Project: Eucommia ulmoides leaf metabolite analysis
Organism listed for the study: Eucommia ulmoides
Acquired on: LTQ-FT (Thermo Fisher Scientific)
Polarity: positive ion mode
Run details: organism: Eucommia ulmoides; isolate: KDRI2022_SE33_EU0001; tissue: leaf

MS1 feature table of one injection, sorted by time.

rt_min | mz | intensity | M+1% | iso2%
42.87 | 311.995 | 1.5e4 | - | -
42.87 | 271.191 | 1.4e4 | - | -
43.06 | 379.039 | 1.5e4 | - | -
43.06 | 809.431 | 1.3e4 | - | -
43.09 | 308.001 | 5.2e4 | - | -
43.09 | 380.032 | 3.3e4 | 20 | -
43.09 | 872.539 | 2.2e4 | - | -
43.15 | 235.181 | 6.7e4 | - | -
43.18 | 788.444 | 4.2e4 | 48 | -
43.18 | 793.399 | 3.4e4 | 58 | -
43.18 | 877.494 | 2.6e4 | 45 | -
43.18 | 476.262 | 1.5e4 | 20 | -
43.22 | 625.359 | 5.5e4 | 30 | -
43.22 | 930.507 | 3.6e4 | 35 | -
43.22 | 935.463 | 2.0e4 | 54 | -
43.22 | 661.388 | 1.4e4 | - | -
43.22 | 379.039 | 1.4e4 | 21 | -
43.25 | 665.321 | 5.0e4 | 29 | -
43.25 | 665.340 | 4.7e4 | - | -
43.25 | 660.366 | 2.9e4 | 47 | -
43.25 | 683.362 | 2.6e4 | 45 | -
43.25 | 678.407 | 2.2e4 | 33 | -
43.25 | 463.306 | 2.1e4 | - | -
43.25 | 332.676 | 1.7e4 | - | -
43.25 | 607.324 | 1.5e4 | 35 | -
43.25 | 681.326 | 1.3e4 | 41 | 37
43.28 | 332.668 | 1.5e4 | - | -
43.28 | 763.387 | 1.4e4 | 52 | -
43.34 | 758.470 | 4.7e4 | 52 | 17
43.34 | 705.422 | 3.5e4 | 29 | -
43.34 | 723.432 | 1.4e4 | 54 | -
43.38 | 763.425 | 5.2e4 | 49 | -
43.38 | 786.465 | 4.2e4 | 33 | 8
43.38 | 791.421 | 3.3e4 | 41 | 15
43.38 | 380.032 | 2.9e4 | - | -
43.38 | 1034.591 | 2.8e4 | 60 | 25
43.38 | 1039.547 | 2.7e4 | 51 | -
43.38 | 379.039 | 1.6e4 | - | -
43.41 | 1050.586 | 3.7e4 | 56 | 18
43.41 | 1055.542 | 2.6e4 | 62 | -
43.41 | 543.369 | 2.1e4 | 30 | -
43.52 | 779.405 | 2.9e4 | 26 | -
43.52 | 904.529 | 2.4e4 | 55 | -
43.52 | 909.483 | 1.8e4 | 51 | -
43.56 | 721.417 | 5.2e4 | 36 | -
43.56 | 308.001 | 5.0e4 | - | -
43.56 | 774.425 | 4.6e4 | - | -
43.56 | 774.449 | 4.6e4 | 31 | -
43.56 | 380.032 | 3.0e4 | - | -
43.56 | 779.380 | 2.9e4 | 40 | -
43.56 | 739.428 | 2.6e4 | 38 | -
43.56 | 888.534 | 2.6e4 | 57 | 19
43.56 | 540.947 | 1.8e4 | - | -
43.56 | 387.232 | 1.6e4 | 37 | -
43.56 | 311.995 | 1.5e4 | - | -
43.59 | 637.359 | 6.5e4 | 40 | 7
43.59 | 920.523 | 3.6e4 | 55 | 13
43.59 | 677.320 | 2.3e4 | 39 | -
43.59 | 749.410 | 2.3e4 | 50 | -
43.59 | 893.489 | 2.2e4 | 49 | -
43.59 | 805.512 | 1.8e4 | - | -
43.59 | 703.406 | 1.8e4 | 44 | -
43.63 | 802.460 | 7.2e4 | 39 | -
43.63 | 807.415 | 5.2e4 | 29 | -
43.63 | 858.559 | 4.3e4 | 47 | 17
43.63 | 777.405 | 3.3e4 | 47 | -
43.63 | 925.478 | 3.0e4 | 44 | -
43.63 | 677.340 | 2.2e4 | - | -
43.63 | 772.449 | 1.8e4 | 59 | -
43.63 | 475.306 | 1.8e4 | 42 | -
43.63 | 802.444 | 1.8e4 | 28 | -
43.63 | 802.417 | 1.7e4 | 37 | -
43.63 | 672.366 | 1.5e4 | 45 | -
43.67 | 489.358 | 2.5e4 | 36 | -
43.70 | 863.515 | 4.7e4 | 44 | 11
43.70 | 737.412 | 2.4e4 | 52 | 15
43.70 | 795.452 | 1.6e4 | 31 | -
43.70 | 577.374 | 1.6e4 | 30 | -
43.70 | 559.363 | 1.6e4 | 42 | -
43.73 | 811.447 | 4.2e4 | 47 | -
43.73 | 881.492 | 3.0e4 | 59 | -
43.73 | 921.427 | 2.2e4 | 50 | 21
43.73 | 755.423 | 2.0e4 | 48 | -
43.73 | 863.482 | 2.0e4 | 40 | -
43.73 | 916.507 | 1.7e4 | 52 | 23
43.77 | 879.510 | 7.0e4 | 45 | 11
43.77 | 806.492 | 4.1e4 | 42 | 14
43.77 | 790.418 | 4.0e4 | - | -
43.77 | 308.002 | 3.7e4 | - | -
43.77 | 795.373 | 2.7e4 | 43 | -
43.77 | 795.400 | 2.4e4 | 30 | -
43.77 | 921.462 | 2.2e4 | 39 | -
43.77 | 916.472 | 2.0e4 | 57 | -
43.77 | 557.384 | 2.0e4 | - | -
43.77 | 879.458 | 1.6e4 | 47 | -
43.77 | 701.426 | 1.6e4 | - | -
43.81 | 775.425 | 3.8e4 | 35 | 9
43.81 | 790.444 | 3.8e4 | 42 | -
43.81 | 874.536 | 2.8e4 | 55 | -
43.81 | 874.503 | 2.6e4 | 51 | 21
43.85 | 897.487 | 3.9e4 | 40 | -
43.85 | 932.465 | 3.6e4 | 45 | -
43.85 | 932.501 | 3.1e4 | 46 | -
43.85 | 770.470 | 2.7e4 | 43 | -
43.85 | 879.474 | 2.6e4 | 41 | 30
43.85 | 937.420 | 2.4e4 | 47 | -
43.85 | 380.032 | 2.4e4 | 26 | -
43.85 | 937.456 | 2.1e4 | 50 | -
43.85 | 342.190 | 1.6e4 | - | -
43.85 | 821.506 | 1.5e4 | - | -
43.85 | 839.517 | 1.3e4 | - | -
43.88 | 689.319 | 6.2e4 | 49 | 10
43.88 | 684.365 | 6.0e4 | 35 | -
43.88 | 487.306 | 4.5e4 | 31 | -
43.88 | 684.384 | 3.9e4 | 39 | -
43.88 | 649.331 | 3.3e4 | 38 | -
43.88 | 649.348 | 3.0e4 | 27 | -
43.88 | 760.449 | 2.9e4 | 50 | -
43.88 | 705.326 | 2.6e4 | - | -
43.88 | 505.316 | 2.2e4 | 26 | -
43.88 | 765.404 | 2.2e4 | 29 | -
43.88 | 876.560 | 1.9e4 | - | -
43.88 | 342.198 | 1.6e4 | - | -
43.92 | 822.487 | 1.6e4 | 44 | -
43.95 | 599.410 | 1.8e4 | - | -
43.99 | 756.454 | 6.3e4 | 44 | -
43.99 | 793.400 | 3.1e4 | 46 | -
43.99 | 788.444 | 2.4e4 | 47 | -
44.01 | 930.508 | 1.6e4 | 56 | -
44.10 | 890.549 | 6.8e4 | 50 | 13
44.10 | 309.998 | 4.5e4 | - | -
44.10 | 895.505 | 4.3e4 | 53 | 18
44.10 | 380.032 | 3.3e4 | - | -
44.10 | 890.497 | 1.6e4 | 49 | -
44.10 | 907.468 | 1.5e4 | 56 | -
44.14 | 540.613 | 1.9e4 | - | -
44.14 | 890.530 | 1.6e4 | 51 | -
44.18 | 777.404 | 4.4e4 | 59 | -
44.22 | 861.499 | 5.4e4 | 45 | -
44.22 | 920.523 | 3.7e4 | 55 | 19
44.22 | 1032.575 | 3.3e4 | 40 | -
44.22 | 1037.531 | 2.0e4 | 65 | -
44.22 | 861.481 | 1.5e4 | 40 | -
44.25 | 856.543 | 3.7e4 | 47 | 11
44.25 | 925.478 | 2.9e4 | 48 | 16
44.25 | 737.412 | 1.9e4 | 46 | -
44.28 | 772.449 | 4.6e4 | 54 | -
44.28 | 893.489 | 2.2e4 | 46 | -
44.28 | 793.436 | 1.4e4 | 74 | -
44.32 | 914.512 | 6.9e4 | 47 | 9
44.32 | 919.468 | 6.1e4 | 58 | 17
44.32 | 879.475 | 2.6e4 | 44 | -
44.32 | 888.534 | 2.3e4 | 58 | -
44.32 | 717.421 | 1.3e4 | - | -
44.46 | 763.425 | 4.3e4 | 51 | 13
44.46 | 380.032 | 3.1e4 | - | -
44.46 | 758.470 | 2.6e4 | 54 | 11
44.46 | 311.995 | 1.4e4 | - | -
44.50 | 774.465 | 4.2e4 | 39 | -
44.50 | 789.405 | 3.5e4 | 36 | -
44.50 | 784.450 | 2.8e4 | 46 | -
44.50 | 707.399 | 1.4e4 | 39 | -
44.53 | 779.420 | 3.4e4 | 35 | -
44.60 | 1007.557 | 2.3e4 | 54 | 20
44.60 | 1002.602 | 2.2e4 | 54 | -
44.63 | 1018.528 | 1.5e4 | 59 | 18
44.63 | 965.550 | 1.4e4 | 60 | -
44.63 | 718.438 | 1.3e4 | 28 | -
44.66 | 775.385 | 4.2e4 | 37 | -
44.66 | 775.410 | 4.0e4 | 28 | -
44.66 | 770.454 | 3.0e4 | 32 | -
44.66 | 770.430 | 2.8e4 | 40 | -
44.66 | 735.432 | 2.3e4 | 58 | -
44.66 | 387.702 | 1.4e4 | - | -
44.66 | 379.039 | 1.4e4 | 20 | -
44.70 | 1039.547 | 6.8e4 | 62 | 19
44.70 | 872.539 | 3.9e4 | - | -
44.70 | 878.497 | 2.0e4 | 23 | -
44.70 | 1034.521 | 1.7e4 | 51 | -
44.70 | 1034.564 | 1.3e4 | 52 | -
44.73 | 1023.552 | 6.4e4 | 56 | 18
44.73 | 308.001 | 5.0e4 | - | -
44.73 | 337.235 | 3.7e4 | 23 | -
44.77 | 786.423 | 6.2e4 | 36 | 7
44.77 | 597.328 | 5.3e4 | 41 | -
44.77 | 791.379 | 4.9e4 | 29 | 9
44.77 | 751.428 | 1.7e4 | 54 | -
44.77 | 377.042 | 1.7e4 | - | -
44.81 | 786.450 | 4.7e4 | 31 | -
44.81 | 791.405 | 4.0e4 | 36 | -
44.81 | 393.221 | 1.6e4 | - | -
44.81 | 769.438 | 1.4e4 | - | -
44.88 | 353.268 | 1.7e4 | - | -
44.92 | 497.311 | 5.0e4 | - | -
44.92 | 904.509 | 4.3e4 | 54 | 15
44.92 | 904.474 | 3.9e4 | 58 | -
44.92 | 1123.597 | 3.9e4 | 74 | 26
44.92 | 869.491 | 3.4e4 | 50 | -
44.92 | 545.384 | 3.2e4 | - | -
44.92 | 909.428 | 2.7e4 | 52 | -
44.92 | 707.437 | 2.7e4 | 46 | -
44.92 | 515.322 | 2.5e4 | 43 | -
44.92 | 909.463 | 1.8e4 | 57 | -
44.96 | 532.329 | 2.7e4 | 27 | -
44.96 | 1051.619 | 2.4e4 | 75 | -
44.96 | 1046.663 | 1.5e4 | - | -
44.96 | 537.284 | 1.4e4 | 29 | -
45.11 | 920.503 | 4.6e4 | 43 | -
45.11 | 920.467 | 3.5e4 | 42 | -
45.11 | 717.421 | 2.4e4 | 36 | -
45.11 | 925.458 | 2.3e4 | - | -
45.11 | 925.422 | 2.3e4 | 39 | -
45.11 | 561.379 | 2.1e4 | 32 | -
45.16 | 651.390 | 2.2e4 | 58 | -
45.16 | 885.486 | 1.8e4 | 46 | 25
45.16 | 705.382 | 1.7e4 | 34 | -
45.20 | 545.384 | 3.0e4 | - | -
45.20 | 869.491 | 2.5e4 | 38 | -
45.20 | 1005.540 | 1.7e4 | - | -
45.24 | 904.509 | 4.0e4 | - | -
45.24 | 904.474 | 3.0e4 | 53 | -
45.24 | 909.464 | 1.7e4 | - | -
45.32 | 774.465 | 5.8e4 | 33 | -
45.32 | 779.420 | 4.4e4 | 37 | -
45.32 | 784.449 | 1.6e4 | - | -
45.37 | 1009.573 | 5.7e4 | 57 | 20
45.37 | 789.405 | 4.1e4 | 36 | -
45.37 | 987.591 | 1.5e4 | 52 | -
45.37 | 311.995 | 1.4e4 | - | -
45.41 | 235.181 | 7.1e4 | - | -
45.41 | 920.467 | 2.5e4 | 48 | -
45.41 | 941.510 | 2.1e4 | 49 | -
45.41 | 885.486 | 1.5e4 | 43 | -
45.41 | 925.456 | 1.4e4 | - | -
45.41 | 1006.623 | 1.3e4 | - | -
45.44 | 733.415 | 4.8e4 | 38 | 6
45.44 | 873.542 | 4.4e4 | 30 | -
45.44 | 936.555 | 3.0e4 | 60 | 19
45.44 | 744.454 | 2.5e4 | 36 | -
45.44 | 728.459 | 2.3e4 | 50 | -
45.44 | 749.410 | 2.0e4 | 48 | -
45.48 | 888.514 | 2.8e4 | 59 | -
45.48 | 872.520 | 2.2e4 | - | -
45.52 | 893.489 | 7.0e4 | 45 | 12
45.52 | 378.035 | 6.9e4 | - | -
45.52 | 888.481 | 3.0e4 | 48 | 13
45.52 | 888.569 | 1.7e4 | - | -
45.52 | 893.435 | 1.6e4 | 49 | -
45.56 | 1016.581 | 4.7e4 | 62 | -
45.56 | 1021.536 | 3.2e4 | 55 | -
45.56 | 761.409 | 2.4e4 | 30 | -
45.56 | 756.454 | 1.9e4 | 42 | -
45.56 | 893.525 | 1.9e4 | 51 | 22
45.56 | 1000.586 | 1.5e4 | - | -
45.59 | 861.499 | 6.0e4 | 46 | 15
45.59 | 308.001 | 4.6e4 | 12 | -
45.59 | 856.544 | 3.0e4 | 50 | -
45.59 | 877.443 | 2.6e4 | 48 | -
45.59 | 872.488 | 2.4e4 | - | -
45.59 | 861.481 | 1.6e4 | 45 | -
45.59 | 861.450 | 1.3e4 | - | -
45.63 | 627.463 | 1.4e4 | - | -
45.66 | 877.476 | 2.4e4 | 39 | -
45.73 | 1004.617 | 7.2e4 | 57 | -
45.73 | 773.369 | 3.6e4 | 42 | -
45.73 | 773.395 | 3.4e4 | 60 | 12
45.73 | 751.428 | 3.0e4 | 48 | -
45.73 | 768.415 | 2.7e4 | 45 | -
45.73 | 768.440 | 2.5e4 | 52 | -
45.73 | 948.627 | 2.0e4 | 46 | -
45.76 | 589.374 | 2.0e4 | - | -
45.87 | 1020.611 | 2.8e4 | 53 | 27
45.87 | 1025.566 | 2.1e4 | 51 | 23
45.91 | 235.181 | 5.5e4 | 3 | -
46.02 | 773.369 | 2.2e4 | 46 | -
46.06 | 1023.552 | 7.1e4 | 55 | -
46.06 | 774.413 | 5.6e4 | 22 | -
46.06 | 1018.528 | 2.0e4 | 55 | -
46.06 | 1018.569 | 2.0e4 | 58 | -
46.06 | 731.399 | 1.9e4 | 43 | -
46.06 | 1023.482 | 1.3e4 | 46 | -
46.09 | 902.513 | 2.3e4 | 44 | -
46.14 | 907.468 | 2.6e4 | 33 | -
46.14 | 931.544 | 1.4e4 | 43 | -
46.18 | 376.038 | 5.8e4 | - | -
46.18 | 235.181 | 5.7e4 | - | -
46.18 | 763.425 | 5.3e4 | 47 | 25
46.18 | 861.499 | 5.3e4 | 48 | 13
46.18 | 758.470 | 4.6e4 | 49 | 21
46.18 | 949.554 | 2.6e4 | 51 | -
46.18 | 689.426 | 1.9e4 | 48 | -
46.18 | 1002.535 | 1.7e4 | 46 | 22
46.18 | 519.328 | 1.6e4 | - | -
46.18 | 705.422 | 1.6e4 | 37 | 26
46.18 | 776.480 | 1.5e4 | 38 | -
46.18 | 1007.490 | 1.5e4 | 46 | -
46.18 | 875.514 | 1.4e4 | 60 | -
46.18 | 1007.531 | 1.4e4 | 67 | -
46.18 | 1002.576 | 1.3e4 | 67 | -
46.22 | 856.544 | 3.5e4 | 45 | -
46.22 | 742.475 | 3.5e4 | 39 | -
46.26 | 235.181 | 6.6e4 | - | -
46.26 | 747.430 | 4.4e4 | 38 | 10
46.26 | 845.504 | 3.3e4 | 60 | 23
46.26 | 986.607 | 3.2e4 | 50 | -
46.26 | 991.562 | 2.6e4 | 51 | 26
46.26 | 840.548 | 2.1e4 | 52 | -
46.26 | 933.559 | 1.9e4 | 52 | -
46.26 | 609.452 | 1.4e4 | - | -
46.30 | 518.325 | 4.6e4 | - | -
46.30 | 1021.536 | 1.6e4 | 46 | -
46.30 | 760.486 | 1.3e4 | 31 | -
46.34 | 870.523 | 6.6e4 | 49 | -
46.34 | 876.482 | 3.3e4 | - | -
46.34 | 770.490 | 2.9e4 | 46 | 13
46.34 | 791.400 | 2.2e4 | 36 | -
46.34 | 1016.581 | 2.2e4 | 60 | -
46.34 | 870.472 | 1.7e4 | 41 | -
46.34 | 870.504 | 1.3e4 | - | -
46.37 | 770.454 | 7.6e4 | 39 | 8
46.37 | 775.385 | 7.6e4 | 36 | 7
46.37 | 775.409 | 6.6e4 | 35 | -
46.37 | 859.483 | 5.6e4 | 55 | -
46.37 | 717.422 | 5.0e4 | 41 | 15
46.37 | 854.528 | 4.8e4 | 50 | -
46.37 | 735.432 | 4.6e4 | 55 | -
46.37 | 385.224 | 2.4e4 | 33 | -
46.37 | 387.702 | 2.4e4 | 24 | -
46.37 | 387.713 | 2.2e4 | - | -
46.37 | 637.359 | 2.0e4 | 32 | -
46.37 | 475.306 | 1.8e4 | - | -
46.37 | 854.509 | 1.3e4 | - | -
46.37 | 859.434 | 1.3e4 | 52 | -
46.41 | 635.395 | 4.2e4 | 27 | 6
46.44 | 701.427 | 7.8e4 | 44 | 7
46.44 | 754.437 | 7.4e4 | 48 | 6
46.44 | 539.373 | 4.7e4 | 38 | -
46.44 | 379.705 | 2.3e4 | 59 | -
46.44 | 379.716 | 2.2e4 | 75 | -
46.44 | 719.403 | 1.5e4 | 45 | -
46.44 | 377.227 | 1.5e4 | - | -
46.48 | 754.461 | 5.9e4 | 51 | 15
46.51 | 377.042 | 1.4e4 | - | -
46.59 | 875.479 | 6.1e4 | - | -
46.62 | 768.454 | 5.4e4 | 49 | -
46.62 | 773.369 | 3.1e4 | 50 | 10
46.62 | 773.395 | 3.0e4 | 57 | -
46.68 | 1005.541 | 5.2e4 | 59 | 20
46.68 | 1000.586 | 4.9e4 | 57 | 19
46.68 | 380.032 | 1.6e4 | - | -
46.68 | 965.549 | 1.6e4 | 54 | -
46.71 | 235.181 | 4.6e4 | - | -
46.71 | 921.484 | 2.9e4 | 56 | -
46.75 | 376.038 | 5.6e4 | - | -
46.79 | 745.415 | 6.2e4 | 50 | 10
46.79 | 872.521 | 5.6e4 | 42 | 13
46.79 | 877.476 | 5.2e4 | 32 | 6
46.79 | 872.488 | 4.9e4 | 47 | 15
46.79 | 877.443 | 4.0e4 | 50 | 13
46.79 | 989.547 | 3.4e4 | 57 | 14
46.79 | 843.488 | 3.2e4 | 40 | -
46.79 | 984.591 | 2.9e4 | 59 | 21
46.79 | 949.554 | 1.5e4 | 41 | -
46.79 | 859.466 | 1.5e4 | 44 | -
46.79 | 438.733 | 1.4e4 | 35 | -
46.79 | 745.377 | 1.3e4 | 50 | -
46.83 | 235.181 | 3.1e4 | - | -
46.83 | 740.459 | 2.0e4 | 41 | -
46.83 | 893.468 | 1.3e4 | 54 | -
46.87 | 308.001 | 3.9e4 | - | -
46.91 | 916.528 | 3.3e4 | 52 | 15
46.94 | 856.494 | 6.4e4 | 47 | 12
46.94 | 861.482 | 5.9e4 | 46 | 19
46.94 | 861.450 | 5.9e4 | 54 | 12
46.94 | 705.422 | 2.6e4 | 38 | -
46.94 | 803.495 | 2.2e4 | 50 | -
46.94 | 428.258 | 2.0e4 | 32 | -
46.94 | 430.736 | 1.8e4 | 57 | -
46.94 | 430.750 | 1.4e4 | - | -
46.98 | 856.525 | 6.8e4 | 40 | -
46.98 | 757.400 | 5.8e4 | 40 | -
46.98 | 428.272 | 1.6e4 | - | -
46.98 | 821.506 | 1.4e4 | 40 | -
47.02 | 757.376 | 7.6e4 | 39 | 9
47.02 | 717.422 | 6.7e4 | 30 | 8
47.02 | 752.421 | 2.9e4 | 38 | 11
47.02 | 555.368 | 2.7e4 | - | -
47.02 | 752.444 | 2.3e4 | - | -
47.02 | 378.697 | 1.8e4 | - | -
47.05 | 773.388 | 2.2e4 | 48 | -
47.05 | 378.708 | 1.4e4 | - | -
47.08 | 840.501 | 1.6e4 | 61 | -
47.08 | 875.428 | 1.3e4 | - | -
47.15 | 235.181 | 4.2e4 | - | -
47.15 | 378.036 | 3.8e4 | - | -
47.15 | 309.998 | 2.6e4 | - | -
47.15 | 787.500 | 1.5e4 | 59 | 21
47.22 | 840.532 | 1.7e4 | - | -
47.22 | 879.473 | 1.4e4 | 43 | -
47.25 | 845.455 | 2.5e4 | 59 | 15
